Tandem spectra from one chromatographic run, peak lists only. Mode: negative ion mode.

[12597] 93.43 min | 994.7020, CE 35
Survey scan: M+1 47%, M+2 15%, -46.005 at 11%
778.518, 6;
947.372, 8;
948.583, 4;
958.045, 6;
958.656, 100

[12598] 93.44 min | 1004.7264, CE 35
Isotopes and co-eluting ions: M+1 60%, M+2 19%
492.135, 16;
563.059, 32;
794.317, 14;
905.193, 23;
916.455, 18;
970.281, 30;
986.286, 100;
987.311, 16

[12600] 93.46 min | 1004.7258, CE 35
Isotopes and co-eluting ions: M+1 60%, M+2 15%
464.798, 26;
642.596, 34;
656.480, 17;
693.278, 29;
713.116, 29;
831.807, 17;
931.800, 29;
937.907, 55;
969.579, 21;
985.971, 100;
988.217, 88

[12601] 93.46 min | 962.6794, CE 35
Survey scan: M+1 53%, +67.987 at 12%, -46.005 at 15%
280.943, 22;
545.097, 19;
649.673, 22;
679.251, 65;
736.910, 54;
798.779, 39;
799.576, 30;
879.266, 25;
895.711, 44;
903.632, 84;
917.108, 100;
918.928, 48;
941.325, 30;
945.399, 18

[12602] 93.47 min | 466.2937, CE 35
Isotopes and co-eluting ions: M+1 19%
269.277, 100;
449.348, 18

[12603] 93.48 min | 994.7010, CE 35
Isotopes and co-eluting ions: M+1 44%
958.597, 100

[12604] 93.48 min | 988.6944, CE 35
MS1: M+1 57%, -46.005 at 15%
526.545, 42;
838.330, 21;
872.442, 32;
904.617, 15;
944.737, 58;
950.039, 48;
950.859, 15;
952.811, 11;
966.625, 100;
970.284, 17

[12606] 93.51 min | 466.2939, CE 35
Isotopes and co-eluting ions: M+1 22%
269.339, 100;
449.339, 19

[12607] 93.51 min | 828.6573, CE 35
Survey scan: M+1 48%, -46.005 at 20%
359.292, 6;
423.351, 7;
479.502, 7;
513.466, 7;
575.274, 5;
586.337, 6;
624.558, 14;
666.073, 8;
686.073, 8;
761.591, 9;
782.532, 31;
783.589, 100;
793.623, 9;
811.951, 20

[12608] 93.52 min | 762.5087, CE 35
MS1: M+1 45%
253.255, 7;
259.168, 9;
279.242, 92;
280.294, 31;
303.241, 100;
304.263, 36;
329.359, 10;
330.389, 7;
476.302, 41;
482.353, 5;
500.246, 9;
695.523, 5;
703.560, 6

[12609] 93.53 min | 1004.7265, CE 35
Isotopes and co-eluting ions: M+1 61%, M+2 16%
675.221, 32;
811.651, 85;
840.897, 45;
843.990, 100;
960.257, 93;
968.692, 70;
986.008, 41;
986.928, 87;
988.296, 39

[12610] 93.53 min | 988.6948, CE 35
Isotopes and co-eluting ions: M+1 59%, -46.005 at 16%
501.393, 27;
677.602, 32;
732.102, 27;
798.417, 29;
836.613, 32;
878.359, 58;
880.278, 27;
897.969, 100;
926.757, 72;
949.683, 76;
969.863, 46;
970.894, 57

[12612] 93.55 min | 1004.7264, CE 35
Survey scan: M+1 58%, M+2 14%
577.636, 63;
586.400, 61;
672.036, 28;
806.534, 18;
824.790, 21;
832.144, 29;
868.636, 15;
942.315, 57;
947.620, 16;
954.210, 21;
968.823, 100;
978.372, 18;
985.404, 11;
986.544, 18

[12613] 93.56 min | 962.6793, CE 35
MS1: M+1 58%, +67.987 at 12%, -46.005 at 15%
581.323, 85;
637.000, 30;
678.046, 18;
746.616, 100;
760.076, 47;
762.582, 77;
798.853, 20;
816.983, 49;
892.039, 37;
894.257, 25;
916.077, 99;
928.125, 98;
944.144, 65;
944.991, 21

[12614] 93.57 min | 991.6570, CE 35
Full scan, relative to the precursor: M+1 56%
689.434, 11;
901.722, 12;
926.481, 6;
945.180, 100;
972.087, 5;
972.994, 11

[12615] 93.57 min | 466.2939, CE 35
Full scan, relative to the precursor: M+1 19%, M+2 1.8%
269.271, 100;
449.241, 25

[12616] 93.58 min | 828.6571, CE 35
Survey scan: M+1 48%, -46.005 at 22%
279.253, 5;
283.326, 8;
528.206, 14;
573.357, 9;
589.793, 5;
782.598, 79;
783.712, 100;
792.409, 4;
797.690, 6;
825.511, 6

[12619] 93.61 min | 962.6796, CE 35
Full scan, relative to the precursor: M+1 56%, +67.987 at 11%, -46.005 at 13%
353.363, 28;
377.714, 75;
397.382, 63;
523.020, 23;
637.167, 67;
638.042, 42;
762.810, 34;
810.483, 36;
872.888, 32;
875.709, 25;
918.649, 25;
926.642, 100;
943.554, 35;
944.774, 64

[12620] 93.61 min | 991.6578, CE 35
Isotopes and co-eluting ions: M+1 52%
343.289, 5;
397.112, 7;
422.486, 10;
439.188, 6;
567.144, 6;
584.301, 10;
621.409, 5;
689.357, 16;
706.984, 5;
810.429, 8;
811.442, 5;
945.357, 100

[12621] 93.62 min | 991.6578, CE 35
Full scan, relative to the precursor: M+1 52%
436.062, 5;
635.438, 13;
667.711, 7;
689.345, 10;
760.104, 27;
924.268, 4;
945.206, 100;
946.368, 63;
948.825, 5

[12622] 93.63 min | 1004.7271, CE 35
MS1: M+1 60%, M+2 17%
660.549, 32;
678.467, 61;
766.788, 8;
813.852, 63;
856.940, 26;
902.785, 13;
938.157, 38;
968.620, 36;
974.117, 46;
986.097, 100;
989.103, 17

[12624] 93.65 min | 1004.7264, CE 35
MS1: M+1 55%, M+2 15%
439.247, 69;
642.417, 32;
776.925, 24;
791.255, 30;
932.995, 54;
968.890, 100

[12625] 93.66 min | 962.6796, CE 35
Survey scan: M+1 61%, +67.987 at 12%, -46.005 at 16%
353.129, 39;
565.413, 64;
632.452, 12;
636.819, 92;
781.299, 69;
799.671, 100;
821.891, 36;
830.073, 26;
894.690, 71;
897.182, 25;
904.314, 78;
916.400, 19;
951.920, 18

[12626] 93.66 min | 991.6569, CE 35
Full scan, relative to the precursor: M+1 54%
368.433, 13;
415.266, 6;
422.815, 11;
507.505, 5;
614.635, 6;
666.806, 5;
778.280, 10;
828.578, 19;
916.427, 6;
917.929, 4;
922.939, 6;
945.211, 100;
961.928, 7;
972.928, 6

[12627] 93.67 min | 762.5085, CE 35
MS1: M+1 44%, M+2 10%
279.291, 83;
303.350, 100;
327.364, 6;
476.299, 34;
500.466, 10;
702.720, 4

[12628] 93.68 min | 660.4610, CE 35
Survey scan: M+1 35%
199.215, 100;
227.189, 44;
253.291, 91;
396.387, 6;
424.427, 5;
442.100, 4;
460.260, 14;
478.412, 91;
579.787, 15;
614.456, 7;
624.089, 4;
641.095, 7;
642.301, 7;
643.528, 4

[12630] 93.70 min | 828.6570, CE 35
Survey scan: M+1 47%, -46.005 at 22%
281.212, 4;
433.458, 4;
722.548, 6;
782.564, 100;
790.537, 5

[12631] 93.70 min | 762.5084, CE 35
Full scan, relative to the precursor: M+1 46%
253.194, 6;
259.249, 11;
279.301, 89;
303.366, 100;
329.384, 16;
476.358, 35;
500.478, 14;
694.399, 7

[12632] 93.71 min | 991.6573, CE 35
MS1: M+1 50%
367.940, 7;
636.503, 6;
689.178, 10;
934.041, 5;
945.310, 100;
946.209, 41

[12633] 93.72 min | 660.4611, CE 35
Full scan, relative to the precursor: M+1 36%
199.249, 43;
227.221, 26;
253.280, 57;
281.348, 100;
424.235, 7;
478.465, 22;
531.443, 5;
563.620, 4;
642.305, 9;
643.585, 5;
644.758, 5

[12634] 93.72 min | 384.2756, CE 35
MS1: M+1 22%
128.008, 44;
340.395, 45;
366.277, 100

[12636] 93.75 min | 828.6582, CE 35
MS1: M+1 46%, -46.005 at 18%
692.501, 5;
782.612, 100;
792.602, 8

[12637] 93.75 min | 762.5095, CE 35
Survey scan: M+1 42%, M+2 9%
259.143, 9;
279.291, 77;
303.275, 100;
329.193, 7;
476.329, 28;
500.335, 7

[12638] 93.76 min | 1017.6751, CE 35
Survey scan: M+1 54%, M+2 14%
427.511, 30;
949.248, 100;
981.754, 27

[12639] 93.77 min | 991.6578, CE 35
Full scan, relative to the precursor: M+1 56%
397.274, 4;
660.013, 9;
662.247, 9;
666.843, 6;
911.960, 4;
935.812, 5;
945.302, 100;
946.358, 26

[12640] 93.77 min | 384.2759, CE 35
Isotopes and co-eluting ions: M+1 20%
127.921, 41;
255.216, 100;
340.369, 40;
366.274, 90

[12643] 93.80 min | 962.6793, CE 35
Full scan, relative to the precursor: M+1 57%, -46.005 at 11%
335.151, 34;
417.778, 28;
563.666, 100;
602.497, 37;
637.916, 52;
661.483, 35;
732.306, 25;
763.508, 44;
785.458, 25;
798.676, 55;
845.891, 76;
874.006, 84;
895.490, 69;
945.452, 34

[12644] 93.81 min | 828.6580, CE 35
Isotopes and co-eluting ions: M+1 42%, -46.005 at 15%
742.477, 7;
782.568, 100;
790.310, 6;
792.334, 6;
793.403, 5

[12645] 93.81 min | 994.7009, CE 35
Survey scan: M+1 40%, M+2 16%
958.677, 100

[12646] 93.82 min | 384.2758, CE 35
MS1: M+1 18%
127.918, 51;
366.281, 100

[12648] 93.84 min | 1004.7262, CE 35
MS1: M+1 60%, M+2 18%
554.427, 9;
614.146, 57;
624.031, 36;
673.327, 20;
694.177, 35;
720.710, 17;
744.075, 9;
750.354, 19;
789.764, 35;
962.940, 18;
969.454, 100;
986.092, 78

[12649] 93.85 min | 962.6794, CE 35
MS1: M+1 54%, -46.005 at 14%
436.389, 69;
737.739, 48;
769.535, 50;
798.621, 68;
808.784, 15;
917.046, 31;
919.561, 100;
931.463, 47

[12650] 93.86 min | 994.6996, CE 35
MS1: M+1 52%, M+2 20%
796.643, 4;
958.685, 100

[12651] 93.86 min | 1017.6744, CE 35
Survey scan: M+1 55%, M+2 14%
748.602, 82;
842.374, 85;
887.719, 91;
898.019, 100;
981.133, 29;
989.277, 50;
999.524, 66

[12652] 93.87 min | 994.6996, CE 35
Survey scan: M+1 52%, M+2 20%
958.621, 100;
959.694, 85

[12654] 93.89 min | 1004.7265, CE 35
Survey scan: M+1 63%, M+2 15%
429.501, 8;
474.547, 7;
670.195, 6;
675.424, 10;
932.645, 18;
941.614, 6;
947.378, 5;
969.370, 100;
986.110, 21;
987.691, 30

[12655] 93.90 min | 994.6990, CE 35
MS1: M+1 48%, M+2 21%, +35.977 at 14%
958.655, 100

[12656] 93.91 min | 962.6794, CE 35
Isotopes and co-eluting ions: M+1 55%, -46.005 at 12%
381.328, 23;
685.909, 52;
709.618, 37;
778.407, 14;
801.075, 35;
879.616, 100;
899.549, 19;
919.732, 34

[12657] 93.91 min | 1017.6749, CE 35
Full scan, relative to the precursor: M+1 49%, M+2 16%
305.151, 24;
342.371, 35;
553.148, 40;
712.661, 68;
721.416, 20;
755.273, 26;
958.913, 100;
963.944, 45;
973.193, 39;
999.734, 63

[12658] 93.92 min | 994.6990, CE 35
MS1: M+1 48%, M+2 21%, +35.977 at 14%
958.622, 100;
959.550, 54

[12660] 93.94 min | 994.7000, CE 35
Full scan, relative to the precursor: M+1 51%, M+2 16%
958.634, 100;
959.576, 76

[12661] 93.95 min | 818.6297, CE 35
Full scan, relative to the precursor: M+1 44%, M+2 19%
366.855, 4;
620.747, 16;
662.538, 5;
731.305, 7;
772.732, 8;
782.465, 100;
800.409, 5

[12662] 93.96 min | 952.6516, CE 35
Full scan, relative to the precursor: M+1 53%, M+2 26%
754.442, 5;
916.614, 100

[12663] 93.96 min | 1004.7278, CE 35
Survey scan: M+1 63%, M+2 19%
451.981, 20;
503.237, 46;
644.013, 7;
790.601, 38;
916.563, 24;
938.832, 14;
968.289, 60;
970.804, 37;
986.021, 100;
987.185, 6

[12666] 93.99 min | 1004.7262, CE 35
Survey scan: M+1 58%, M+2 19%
575.984, 10;
751.501, 5;
916.292, 4;
917.891, 9;
938.522, 20;
968.729, 100

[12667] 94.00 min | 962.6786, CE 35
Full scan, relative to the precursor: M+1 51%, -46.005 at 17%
328.246, 58;
416.445, 100;
421.435, 84;
444.482, 37;
636.655, 23;
638.045, 51;
642.812, 29;
644.312, 25;
700.756, 67;
781.371, 45;
798.580, 38;
856.438, 60;
904.018, 84

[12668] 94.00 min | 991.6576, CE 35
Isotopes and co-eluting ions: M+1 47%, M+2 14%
465.388, 6;
689.321, 11;
707.402, 9;
727.750, 5;
760.803, 7;
874.500, 6;
917.801, 5;
923.627, 6;
945.223, 100;
954.006, 6;
954.863, 9

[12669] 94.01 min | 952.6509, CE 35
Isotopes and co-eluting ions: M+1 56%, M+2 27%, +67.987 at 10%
916.551, 100

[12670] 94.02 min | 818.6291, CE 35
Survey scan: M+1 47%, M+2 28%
620.523, 16;
731.448, 6;
782.574, 100;
799.835, 4

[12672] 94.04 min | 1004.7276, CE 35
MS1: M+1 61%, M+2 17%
481.280, 6;
694.931, 5;
737.471, 21;
960.435, 10;
968.658, 100;
969.696, 12

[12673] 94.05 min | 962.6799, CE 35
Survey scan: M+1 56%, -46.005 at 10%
385.277, 46;
562.507, 79;
588.384, 69;
634.615, 56;
636.945, 86;
782.496, 100;
799.176, 43;
825.849, 35;
854.569, 72;
902.025, 45;
916.225, 61;
918.551, 40;
926.532, 33;
943.781, 38

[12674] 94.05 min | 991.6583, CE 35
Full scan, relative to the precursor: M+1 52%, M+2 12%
492.470, 6;
553.511, 9;
635.256, 18;
653.232, 21;
666.886, 12;
689.341, 14;
707.177, 13;
811.546, 10;
891.325, 9;
917.952, 8;
933.319, 5;
945.400, 100;
972.881, 7;
973.731, 17

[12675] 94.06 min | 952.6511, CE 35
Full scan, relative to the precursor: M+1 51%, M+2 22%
916.674, 100

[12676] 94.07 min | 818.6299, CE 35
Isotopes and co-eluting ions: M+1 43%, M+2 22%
620.550, 13;
731.157, 5;
731.761, 4;
782.665, 100;
800.560, 15

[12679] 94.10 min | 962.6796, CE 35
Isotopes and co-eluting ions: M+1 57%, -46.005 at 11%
291.035, 47;
308.113, 40;
622.718, 40;
656.215, 62;
740.355, 20;
760.207, 100;
762.104, 32;
765.406, 29;
781.491, 64;
798.662, 35;
859.065, 41;
880.068, 51;
920.589, 39;
924.512, 20

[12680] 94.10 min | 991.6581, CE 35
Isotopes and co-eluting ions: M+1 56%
323.196, 7;
367.363, 6;
397.257, 7;
467.548, 7;
615.354, 11;
635.194, 9;
653.546, 11;
667.476, 12;
771.824, 20;
809.539, 13;
829.564, 10;
860.084, 10;
931.925, 10;
945.389, 100

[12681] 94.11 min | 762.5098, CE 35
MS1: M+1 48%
279.230, 100;
458.398, 6;
476.393, 52;
500.252, 17;
702.058, 6;
702.754, 5

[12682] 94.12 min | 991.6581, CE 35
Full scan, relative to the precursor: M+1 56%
360.127, 4;
586.275, 5;
707.291, 5;
792.008, 4;
853.064, 5;
945.538, 100;
946.313, 29

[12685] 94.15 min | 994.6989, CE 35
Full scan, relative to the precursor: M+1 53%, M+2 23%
797.549, 4;
958.632, 61;
959.618, 100;
960.743, 35

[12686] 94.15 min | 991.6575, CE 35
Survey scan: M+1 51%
581.321, 11;
636.557, 5;
728.278, 7;
931.577, 8;
945.284, 61;
946.304, 100;
946.951, 9;
956.545, 10

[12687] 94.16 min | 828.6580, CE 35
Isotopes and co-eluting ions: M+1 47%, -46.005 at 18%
433.032, 5;
768.646, 5;
776.848, 6;
782.635, 100;
792.532, 14

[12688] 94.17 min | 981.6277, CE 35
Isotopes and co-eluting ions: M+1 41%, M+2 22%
309.168, 20;
379.088, 27;
381.356, 6;
397.285, 29;
491.393, 6;
635.152, 25;
688.748, 21;
780.801, 15;
890.499, 5;
942.650, 100;
943.632, 44;
944.486, 34;
945.562, 35;
962.964, 13

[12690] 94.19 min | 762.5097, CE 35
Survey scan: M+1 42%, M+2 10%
253.196, 7;
259.210, 12;
279.281, 56;
303.346, 100;
329.405, 11;
476.320, 13;
500.472, 6

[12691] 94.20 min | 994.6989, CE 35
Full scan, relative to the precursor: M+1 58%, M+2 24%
958.647, 50;
959.635, 100;
960.677, 27

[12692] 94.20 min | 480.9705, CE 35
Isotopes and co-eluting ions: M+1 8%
168.851, 45;
219.104, 20;
231.061, 8;
269.134, 7;
281.019, 100;
330.988, 77;
419.394, 13;
436.354, 9;
462.388, 19;
463.383, 13

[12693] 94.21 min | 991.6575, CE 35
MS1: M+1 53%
367.431, 14;
422.789, 17;
635.235, 18;
653.685, 8;
663.247, 10;
663.972, 18;
689.370, 7;
764.717, 7;
776.874, 9;
885.461, 10;
945.089, 81;
946.295, 100;
956.713, 9;
974.964, 9

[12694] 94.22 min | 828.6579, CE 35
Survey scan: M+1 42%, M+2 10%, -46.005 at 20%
339.320, 9;
380.286, 6;
470.492, 5;
484.330, 4;
498.042, 5;
708.475, 4;
758.885, 6;
782.518, 100;
791.163, 6;
792.383, 17;
793.438, 4;
819.684, 8

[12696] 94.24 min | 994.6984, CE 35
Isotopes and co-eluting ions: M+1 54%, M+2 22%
958.658, 100

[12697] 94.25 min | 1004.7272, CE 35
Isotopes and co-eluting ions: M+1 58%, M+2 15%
694.420, 69;
761.448, 38;
806.208, 20;
807.486, 20;
815.431, 21;
918.721, 9;
920.496, 14;
951.740, 26;
969.537, 100;
985.966, 77;
987.858, 43

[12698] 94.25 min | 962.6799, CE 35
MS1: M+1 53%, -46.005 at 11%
437.499, 49;
905.119, 100

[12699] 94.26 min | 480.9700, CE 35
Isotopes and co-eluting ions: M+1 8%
168.906, 39;
219.017, 46;
230.949, 7;
256.213, 6;
280.987, 100;
282.205, 9;
283.282, 31;
284.299, 12;
331.018, 91;
332.023, 6;
409.264, 11;
419.247, 13;
442.210, 12;
463.314, 20

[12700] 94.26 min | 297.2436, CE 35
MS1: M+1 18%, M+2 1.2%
183.049, 15;
223.195, 36;
251.259, 17;
253.150, 32;
279.291, 100

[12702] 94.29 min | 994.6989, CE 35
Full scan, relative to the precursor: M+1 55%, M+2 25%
958.646, 100

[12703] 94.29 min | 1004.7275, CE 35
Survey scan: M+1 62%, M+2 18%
451.787, 14;
513.715, 15;
601.164, 14;
627.516, 24;
645.504, 17;
676.224, 42;
687.337, 8;
876.296, 14;
944.024, 26;
947.474, 29;
959.421, 7;
969.719, 100;
986.332, 26;
988.645, 9

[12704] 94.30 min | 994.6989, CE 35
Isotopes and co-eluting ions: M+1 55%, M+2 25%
958.611, 100;
959.664, 76

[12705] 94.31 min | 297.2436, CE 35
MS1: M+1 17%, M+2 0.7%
183.008, 13;
197.043, 6;
209.187, 5;
225.114, 4;
251.257, 17;
253.283, 22;
279.212, 100

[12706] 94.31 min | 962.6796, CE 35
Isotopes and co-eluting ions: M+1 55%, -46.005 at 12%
327.241, 18;
603.833, 62;
646.784, 22;
691.336, 29;
759.878, 37;
801.637, 87;
815.428, 28;
899.507, 44;
900.916, 19;
916.145, 26;
918.891, 96;
925.466, 82;
927.507, 26;
945.759, 100

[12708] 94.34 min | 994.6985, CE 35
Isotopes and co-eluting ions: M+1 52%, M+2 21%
958.551, 100

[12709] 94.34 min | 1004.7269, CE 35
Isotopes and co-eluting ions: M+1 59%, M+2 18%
544.170, 4;
631.773, 6;
679.524, 4;
689.695, 11;
695.129, 6;
771.910, 27;
794.345, 20;
947.881, 10;
966.103, 39;
969.399, 100;
986.092, 25

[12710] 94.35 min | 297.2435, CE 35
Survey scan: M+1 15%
182.994, 10;
223.214, 28;
235.206, 4;
251.231, 19;
277.256, 4;
279.323, 100

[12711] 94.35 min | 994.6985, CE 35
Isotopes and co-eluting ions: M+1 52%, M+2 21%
958.585, 100;
959.586, 59

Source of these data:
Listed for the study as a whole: food metagenome, blank sample
Instrument: LTQ-FT (Thermo Fisher Scientific)
This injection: food: Cheese (Parmesan); organism: food metagenome
Dataset: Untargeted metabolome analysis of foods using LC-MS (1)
